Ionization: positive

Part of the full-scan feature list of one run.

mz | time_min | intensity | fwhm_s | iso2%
881.297 | 4.14 | 1.0e4 | 2 | -
870.288 | 4.14 | 9.7e3 | 2 | -
600.713 | 4.14 | 9.1e3 | 2 | -
590.697 | 4.14 | 8.7e3 | 2 | -
602.871 | 4.14 | 8.7e3 | 2 | -
882.527 | 4.14 | 8.5e3 | 5 | -
710.832 | 4.14 | 7.4e3 | 2 | -
882.289 | 4.14 | 7.1e3 | 2 | -
594.868 | 4.14 | 6.8e3 | 1 | -
591.363 | 4.14 | 6.6e3 | 2 | -
585.183 | 4.14 | 5.6e3 | 2 | -
595.842 | 4.14 | 5.4e3 | 2 | -
590.191 | 4.14 | 4.2e3 | 2 | -
601.054 | 4.14 | 1.8e4 | 2 | -
602.537 | 4.14 | 1.7e4 | 2 | -
601.540 | 4.14 | 1.7e4 | 2 | -
718.444 | 4.14 | 1.4e4 | 2 | -
718.641 | 4.14 | 1.4e4 | 2 | -
600.883 | 4.14 | 1.3e4 | 2 | -
708.847 | 4.14 | 1.2e4 | 2 | -
717.657 | 4.14 | 1.2e4 | 2 | -
709.435 | 4.14 | 1.1e4 | 2 | -
602.369 | 4.14 | 1.0e4 | 2 | -
718.246 | 4.14 | 1.0e4 | 2 | -
596.192 | 4.14 | 8.8e3 | 2 | -
892.553 | 4.14 | 8.6e3 | 1 | -
598.051 | 4.14 | 8.4e3 | 1 | -
718.839 | 4.14 | 8.0e3 | 3 | -
903.557 | 4.14 | 7.6e3 | 2 | -
593.376 | 4.14 | 7.5e3 | 2 | -
598.700 | 4.14 | 7.3e3 | 3 | -
708.444 | 4.14 | 7.3e3 | 2 | -
892.300 | 4.14 | 7.3e3 | 2 | -
603.198 | 4.14 | 7.1e3 | 2 | -
786.597 | 4.14 | 7.1e3 | 12 | -
881.552 | 4.14 | 6.6e3 | 2 | -
599.695 | 4.14 | 6.6e3 | 2 | -
797.059 | 4.14 | 6.5e3 | 3 | -
591.047 | 4.14 | 6.3e3 | 2 | -
719.233 | 4.14 | 5.9e3 | 2 | -
605.700 | 4.14 | 5.9e3 | 2 | -
612.207 | 4.14 | 5.1e3 | 2 | -
608.219 | 4.15 | 1.6e4 | 2 | -
609.874 | 4.15 | 1.5e4 | 2 | -
609.379 | 4.15 | 1.3e4 | 2 | -
717.448 | 4.15 | 1.2e4 | 2 | -
727.246 | 4.15 | 1.2e4 | 3 | -
726.252 | 4.15 | 1.1e4 | 2 | -
726.454 | 4.15 | 1.0e4 | 2 | -
608.057 | 4.15 | 8.9e3 | 2 | -
606.207 | 4.15 | 8.8e3 | 2 | -
605.557 | 4.15 | 8.6e3 | 1 | -
728.240 | 4.15 | 8.5e3 | 2 | -
727.049 | 4.15 | 8.2e3 | 2 | -
915.560 | 4.15 | 7.3e3 | 2 | -
727.651 | 4.15 | 7.3e3 | 3 | -
728.445 | 4.15 | 7.2e3 | 2 | -
603.365 | 4.15 | 6.4e3 | 2 | -
903.310 | 4.15 | 6.4e3 | 2 | -
726.056 | 4.15 | 6.0e3 | 2 | -
605.207 | 4.15 | 5.2e3 | 2 | -
613.203 | 4.15 | 4.4e3 | 2 | -
616.382 | 4.15 | 2.0e4 | 2 | -
615.562 | 4.15 | 1.6e4 | 2 | -
617.213 | 4.15 | 1.6e4 | 2 | -
616.217 | 4.15 | 1.5e4 | 2 | -
608.879 | 4.15 | 1.3e4 | 2 | -
617.377 | 4.15 | 1.3e4 | 2 | -
736.053 | 4.15 | 9.6e3 | 2 | -
736.256 | 4.15 | 9.4e3 | 2 | -
735.263 | 4.15 | 8.8e3 | 2 | -
735.058 | 4.15 | 8.6e3 | 2 | -
612.716 | 4.15 | 8.1e3 | 2 | -
735.852 | 4.15 | 7.9e3 | 2 | -
610.702 | 4.15 | 7.7e3 | 2 | -
618.209 | 4.15 | 7.5e3 | 2 | -
615.724 | 4.16 | 1.5e4 | 2 | -
624.064 | 4.16 | 1.2e4 | 2 | -
622.895 | 4.16 | 1.1e4 | 2 | -
623.553 | 4.16 | 1.1e4 | 3 | -
624.382 | 4.16 | 9.5e3 | 2 | -
744.857 | 4.16 | 9.2e3 | 2 | -
621.214 | 4.16 | 8.5e3 | 3 | -
622.727 | 4.16 | 8.2e3 | 2 | -
745.061 | 4.16 | 7.6e3 | 2 | -
744.068 | 4.16 | 7.4e3 | 2 | -
620.714 | 4.16 | 6.6e3 | 1 | -
620.063 | 4.16 | 6.5e3 | 1 | -
743.869 | 4.16 | 6.4e3 | 2 | -
615.386 | 4.16 | 6.1e3 | 1 | -
914.566 | 4.16 | 5.5e3 | 2 | -
925.317 | 4.16 | 5.5e3 | 2 | -
745.255 | 4.16 | 5.2e3 | 1 | -
631.064 | 4.16 | 1.6e4 | 2 | -
630.232 | 4.16 | 1.0e4 | 2 | -
630.892 | 4.16 | 9.9e3 | 2 | -
631.391 | 4.16 | 9.0e3 | 2 | -
624.881 | 4.16 | 7.8e3 | 2 | -
630.070 | 4.16 | 7.1e3 | 2 | -
753.666 | 4.16 | 7.0e3 | 2 | -
752.674 | 4.16 | 7.0e3 | 1 | -
948.827 | 4.16 | 5.7e3 | 2 | -
753.463 | 4.16 | 5.5e3 | 2 | -
611.707 | 4.16 | 5.2e3 | 2 | -
762.866 | 4.16 | 4.8e3 | 3 | -
638.396 | 4.17 | 1.3e4 | 2 | -
631.889 | 4.17 | 1.1e4 | 1 | -
637.737 | 4.17 | 1.1e4 | 2 | -
624.555 | 4.17 | 1.0e4 | 2 | -
639.223 | 4.17 | 8.8e3 | 2 | -
638.227 | 4.17 | 8.8e3 | 2 | -
645.080 | 4.17 | 8.2e3 | 2 | -
632.713 | 4.17 | 6.8e3 | 2 | -
752.870 | 4.17 | 6.5e3 | 2 | -
753.866 | 4.17 | 6.4e3 | 2 | -
549.774 | 4.17 | 6.2e3 | 2 | -
762.473 | 4.17 | 5.6e3 | 3 | -
786.608 | 4.17 | 5.5e3 | 3 | -
550.481 | 4.17 | 5.0e3 | 2 | -
544.194 | 4.17 | 4.2e3 | 1 | -
936.570 | 4.17 | 4.1e3 | 2 | -
237.002 | 4.17 | 3.9e3 | 2 | -
375.237 | 4.17 | 3.6e3 | 1 | -
637.571 | 4.17 | 1.1e4 | 2 | -
645.902 | 4.17 | 1.0e4 | 2 | -
645.736 | 4.17 | 9.8e3 | 2 | -
644.908 | 4.17 | 7.6e3 | 2 | -
646.727 | 4.17 | 7.4e3 | 2 | -
771.274 | 4.17 | 7.3e3 | 2 | -
556.775 | 4.17 | 6.4e3 | 2 | -
639.056 | 4.17 | 6.3e3 | 2 | -
657.234 | 4.17 | 5.4e3 | 10 | -
556.204 | 4.17 | 4.7e3 | 1 | -
549.918 | 4.17 | 4.4e3 | 2 | -
937.569 | 4.17 | 4.4e3 | 1 | -
646.236 | 4.17 | 4.3e3 | 2 | -
653.239 | 4.18 | 8.0e3 | 2 | -
653.071 | 4.18 | 7.7e3 | 2 | -
646.560 | 4.18 | 6.1e3 | 2 | -
562.353 | 4.18 | 6.0e3 | 1 | -
653.899 | 4.18 | 5.8e3 | 2 | -
652.246 | 4.18 | 5.8e3 | 2 | -
652.415 | 4.18 | 5.8e3 | 2 | -
569.498 | 4.18 | 5.3e3 | 2 | -
562.497 | 4.18 | 5.0e3 | 2 | -
563.204 | 4.18 | 4.3e3 | 1 | -
661.400 | 4.18 | 4.2e3 | 2 | -
779.292 | 4.18 | 4.2e3 | 2 | -
568.784 | 4.18 | 6.1e3 | 2 | -
660.412 | 4.18 | 6.0e3 | 2 | -
661.238 | 4.18 | 5.6e3 | 2 | -
568.641 | 4.18 | 5.5e3 | 2 | -
659.586 | 4.18 | 5.1e3 | 2 | -
659.750 | 4.18 | 4.6e3 | 2 | -
568.932 | 4.18 | 4.2e3 | 2 | -
660.241 | 4.18 | 3.9e3 | 2 | -
780.477 | 4.18 | 3.9e3 | 1 | -
563.063 | 4.18 | 3.8e3 | 2 | -
667.746 | 4.19 | 5.8e3 | 2 | -
758.574 | 4.19 | 5.4e3 | 3 | -
575.072 | 4.19 | 4.9e3 | 2 | -
667.092 | 4.19 | 4.9e3 | 2 | -
788.884 | 4.19 | 4.6e3 | 2 | -
574.784 | 4.19 | 3.9e3 | 1 | -
783.266 | 4.19 | 3.1e3 | 2 | -
667.252 | 4.19 | 2.8e3 | 1 | -
574.934 | 4.19 | 5.3e3 | 2 | -
581.930 | 4.19 | 4.4e3 | 1 | -
667.913 | 4.19 | 4.3e3 | 2 | -
582.071 | 4.19 | 4.2e3 | 2 | -
674.254 | 4.19 | 3.6e3 | 1 | -
581.361 | 4.19 | 3.3e3 | 2 | -
594.651 | 4.20 | 3.1e3 | 2 | -
587.797 | 4.20 | 2.9e3 | 1 | -
239.966 | 4.20 | 4.1e3 | 2 | -
593.800 | 4.20 | 3.4e3 | 1 | -
689.758 | 4.20 | 2.7e3 | 2 | -
690.753 | 4.20 | 2.7e3 | 2 | -
493.166 | 4.21 | 2.9e3 | 1 | -
487.154 | 4.21 | 3.9e3 | 2 | -
357.136 | 4.21 | 3.1e3 | 3 | -
261.110 | 4.22 | 2.8e3 | 2 | -
266.174 | 4.23 | 7.9e3 | 2 | -
758.562 | 4.23 | 5.0e3 | 4 | -
780.546 | 4.24 | 3.6e3 | 3 | -
808.574 | 4.26 | 2.9e3 | 4 | -
929.217 | 4.27 | 7.0e3 | 4 | -
439.161 | 4.27 | 3.5e3 | 2 | -
759.585 | 4.27 | 2.8e3 | 2 | -
479.143 | 4.28 | 1.9e4 | 3 | 103
929.397 | 4.28 | 3.9e3 | 3 | -
852.043 | 4.28 | 3.6e3 | 3 | -
290.074 | 4.29 | 6.4e3 | 4 | -
202.216 | 4.29 | 5.9e3 | 2 | -
997.563 | 4.29 | 3.2e3 | 3 | -
851.955 | 4.29 | 4.8e3 | 6 | -
782.554 | 4.30 | 3.5e3 | 2 | -
141.000 | 4.31 | 5.4e3 | 11 | -
272.933 | 4.32 | 5.1e3 | 21 | -
239.966 | 4.34 | 4.6e3 | 4 | -
